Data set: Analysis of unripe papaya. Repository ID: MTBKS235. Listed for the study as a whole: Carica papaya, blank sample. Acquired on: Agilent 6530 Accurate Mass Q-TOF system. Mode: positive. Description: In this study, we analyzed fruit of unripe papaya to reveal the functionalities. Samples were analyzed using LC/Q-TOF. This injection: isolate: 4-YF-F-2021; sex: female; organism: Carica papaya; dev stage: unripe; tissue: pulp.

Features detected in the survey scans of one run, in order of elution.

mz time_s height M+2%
398.227 2477 1.6e3 -
742.537 2478 1.4e3 -
690.457 2479 1.9e3 -
730.531 2479 4.0e3 -
742.530 2479 1.7e3 -
746.557 2480 1.6e3 -
651.439 2480 1.3e3 -
717.518 2481 1.6e3 -
731.537 2481 2.1e3 -
783.567 2481 1.4e3 -
226.177 2481 1.3e3 -
577.506 2481 1.3e3 -
784.579 2481 3.4e3 -
592.318 2481 1.7e3 -
732.543 2481 2.6e3 -
172.096 2482 2.3e3 -
817.615 2482 2.3e3 -
592.324 2482 2.0e3 -
731.533 2482 1.9e3 -
776.568 2482 2.0e3 -
760.212 2483 1.7e3 -
799.561 2483 1.4e3 -
761.573 2483 3.3e3 -
759.866 2483 1.4e3 -
676.448 2483 1.8e3 -
690.454 2484 2.6e3 -
785.583 2484 2.0e3 -
802.587 2484 1.4e3 -
606.335 2484 1.7e3 -
279.158 2484 1.6e3 -
650.435 2485 3.3e3 -
816.616 2485 3.2e3 -
742.530 2485 1.8e3 -
717.525 2485 1.7e3 -
799.558 2485 1.4e3 -
800.575 2485 3.7e3 -
782.561 2486 2.7e3 -
567.310 2486 1.3e3 -
798.554 2486 2.7e3 -
674.441 2486 1.9e3 -
718.530 2487 2.1e3 -
592.321 2487 2.0e3 26
552.289 2487 1.5e3 -
759.862 2487 1.3e3 -
567.306 2487 1.3e3 -
717.521 2488 1.8e3 -
801.579 2489 1.7e3 -
905.589 2490 1.3e3 -
576.502 2490 4.0e3 -
228.192 2490 2.0e3 -
798.549 2490 2.7e3 -
608.385 2490 2.2e3 -
756.549 2491 2.7e3 -
852.553 2491 1.6e3 -
420.317 2491 1.4e3 -
759.862 2491 1.3e3 -
902.572 2491 2.5e3 -
690.468 2491 1.6e3 -
857.510 2492 2.0e3 -
742.538 2492 1.4e3 -
835.530 2492 2.0e3 -
578.517 2492 1.3e3 -
228.194 2493 2.2e3 -
577.513 2494 3.5e3 -
339.341 2494 1.4e3 -
904.583 2495 2.3e3 -
573.483 2496 2.0e3 -
905.592 2496 1.3e3 -
900.554 2496 2.0e3 -
776.568 2496 1.3e3 -
799.552 2497 1.3e3 -
279.158 2499 1.4e3 -
714.502 2500 2.9e3 -
756.549 2501 1.9e3 -
797.528 2502 3.0e3 -
798.547 2502 1.8e3 -
163.131 2503 2.0e3 -
904.582 2503 1.8e3 -
112.086 2504 1.8e3 -
690.492 2504 1.3e3 -
782.555 2506 1.5e3 -
182.188 2507 1.3e3 -
716.524 2509 1.5e3 -
392.286 2509 1.4e3 -
228.194 2511 1.7e3 -
230.246 2512 1.5e3 -
239.127 2513 3.5e3 -
118.086 2513 3.7e3 -
904.586 2514 1.3e3 -
141.112 2514 2.6e3 -
261.109 2515 2.6e3 -
59.058 2516 1.4e3 -
172.097 2517 2.1e3 -
270.168 2520 1.4e3 -
171.148 2523 2.1e3 -
141.113 2523 1.6e3 -
114.090 2524 1.5e3 -
338.339 2529 2.3e3 -
141.114 2529 1.3e3 -
228.194 2530 2.0e3 -
172.096 2531 2.2e3 -
182.960 2532 1.4e3 -
163.131 2534 4.0e3 -
171.148 2534 2.2e3 -
419.315 2534 1.4e3 -
261.107 2535 2.6e3 -
59.057 2535 1.3e3 -
228.196 2535 1.4e3 -
228.194 2537 1.8e3 -
130.049 2537 1.6e3 -
878.569 2537 1.7e3 -
261.108 2537 2.4e3 -
130.052 2539 1.5e3 -
182.963 2542 1.4e3 -
130.157 2544 1.3e3 -
130.050 2545 1.3e3 -
153.031 2548 1.3e3 -
241.002 2555 3.2e3 -
184.965 2555 2.6e3 -
185.066 2555 1.9e3 -
268.944 2556 1.5e3 -
337.966 2556 1.8e3 -
265.014 2557 3.6e3 -
169.052 2558 2.0e3 -
242.002 2558 1.5e3 -
268.948 2558 1.3e3 -
266.015 2558 1.6e3 -
68.983 2558 1.9e3 -
282.030 2558 1.7e3 -
153.033 2559 2.9e3 -
267.014 2559 1.4e3 -
183.963 2559 2.4e3 -
152.036 2559 3.2e3 -
239.131 2559 3.2e3 -
129.022 2560 2.6e3 -
66.020 2560 2.3e3 -
243.002 2560 1.5e3 -
296.941 2560 2.2e3 -
239.964 2560 1.7e3 -
144.981 2560 1.5e3 -
257.939 2560 1.4e3 -
268.944 2560 1.3e3 -
185.064 2560 2.2e3 -
298.946 2560 1.3e3 -
184.976 2561 2.2e3 -
170.048 2562 1.5e3 -
128.024 2562 3.1e3 -
171.147 2565 1.3e3 -
312.922 2566 1.6e3 -
240.997 2567 2.0e3 -
312.917 2567 1.9e3 -
241.001 2567 2.1e3 -
257.942 2568 1.9e3 -
185.065 2568 1.6e3 -
200.938 2568 1.3e3 -
184.982 2568 2.6e3 -
224.990 2568 2.6e3 -
171.148 2569 1.4e3 -
143.959 2570 2.9e3 -
922.010 2570 1.9e3 -
239.966 2571 3.6e3 -
758.570 2572 1.6e3 -
199.941 2572 1.4e3 -
240.996 2573 1.5e3 -
99.969 2573 2.3e3 -
144.982 2574 1.7e3 -
152.039 2574 2.0e3 -
312.922 2574 1.7e3 -
239.129 2574 2.3e3 -
169.052 2574 1.5e3 -
153.033 2575 1.5e3 -
240.995 2576 1.3e3 -
153.034 2576 1.5e3 -
225.992 2577 1.4e3 -
328.898 2577 1.4e3 -
184.983 2578 2.1e3 -
141.960 2578 1.8e3 -
214.917 2578 3.7e3 -
199.940 2578 1.3e3 -
255.942 2579 1.5e3 -
167.011 2580 1.4e3 -
143.958 2581 2.4e3 -
256.980 2581 1.6e3 -
261.107 2581 1.3e3 -
214.915 2582 3.0e3 -
172.095 2584 1.3e3 -
153.033 2585 1.4e3 -
257.939 2586 1.3e3 -
163.075 2588 2.2e3 -
255.939 2589 1.4e3 -
146.983 2589 1.4e3 -
140.961 2592 1.9e3 -
224.988 2592 1.5e3 -
152.036 2592 1.4e3 -
223.987 2593 2.9e3 -
184.982 2594 1.3e3 -
214.914 2594 2.2e3 -
153.032 2595 1.3e3 -
182.966 2596 2.0e3 -
140.961 2598 2.0e3 -
163.131 2600 2.8e3 -
152.036 2602 1.5e3 -
182.966 2603 2.4e3 -
239.126 2603 1.7e3 -
239.965 2603 1.7e3 -
182.971 2604 1.8e3 -
255.939 2605 1.8e3 -
239.129 2605 1.6e3 -
151.949 2607 1.8e3 -
128.022 2607 1.3e3 -
99.968 2607 1.3e3 -
146.982 2607 1.6e3 -
163.074 2609 1.8e3 -
230.888 2609 1.4e3 -
152.035 2609 1.6e3 -
153.948 2610 1.4e3 -
239.126 2610 2.0e3 -
182.972 2610 1.8e3 -
182.967 2612 2.0e3 -
230.889 2616 1.3e3 -
239.126 2617 1.8e3 -
255.938 2618 2.1e3 -
105.958 2619 2.4e3 -
239.127 2620 1.4e3 -
198.939 2621 2.1e3 -
140.958 2621 1.3e3 -
214.916 2621 1.6e3 -
255.940 2622 1.9e3 -
140.959 2623 1.4e3 -
146.980 2623 2.2e3 -
163.074 2624 1.7e3 -
118.086 2624 1.3e3 -
198.939 2625 2.2e3 -
239.126 2625 1.5e3 -
153.948 2626 1.7e3 -
182.969 2627 1.9e3 -
128.024 2627 1.4e3 -
105.955 2628 2.8e3 -
153.032 2629 1.3e3 -
239.964 2631 1.5e3 -
182.969 2632 1.8e3 -
255.937 2634 2.3e3 -
151.949 2634 2.4e3 -
239.129 2637 1.5e3 -
158.971 2639 2.0e3 -
152.034 2641 1.4e3 -
239.126 2642 1.4e3 -
140.957 2643 1.3e3 -
182.973 2645 2.6e3 -
239.965 2647 1.3e3 -
153.031 2649 1.4e3 -
146.978 2651 1.6e3 -
151.949 2651 2.2e3 -
214.913 2653 1.8e3 -
152.036 2654 1.5e3 -
182.974 2654 2.1e3 -
146.980 2654 1.7e3 -
153.948 2658 1.5e3 -
239.127 2660 1.3e3 -
198.939 2661 1.9e3 -
182.971 2661 2.0e3 -
146.980 2663 1.6e3 -
128.026 2663 1.4e3 -
140.954 2664 1.7e3 -
182.975 2668 1.9e3 -
198.938 2670 1.8e3 -
182.971 2671 2.1e3 -
182.975 2672 2.1e3 -
146.981 2672 1.5e3 -
128.024 2673 1.4e3 -
214.913 2675 1.5e3 -
255.938 2677 2.8e3 -
214.915 2677 1.9e3 -
154.966 2679 1.4e3 -
214.916 2679 1.4e3 -
163.130 2682 1.8e3 -
239.965 2685 1.3e3 -
140.954 2687 2.1e3 -
198.940 2689 1.7e3 -
182.972 2689 1.9e3 -
153.948 2690 1.5e3 -
223.986 2691 2.4e3 -
140.953 2691 2.4e3 -
128.023 2691 1.3e3 -
214.912 2692 1.6e3 -
140.951 2694 1.9e3 -
182.975 2695 2.0e3 -
153.032 2695 1.3e3 -
146.980 2696 1.3e3 -
198.937 2696 1.5e3 -
198.940 2699 1.4e3 -
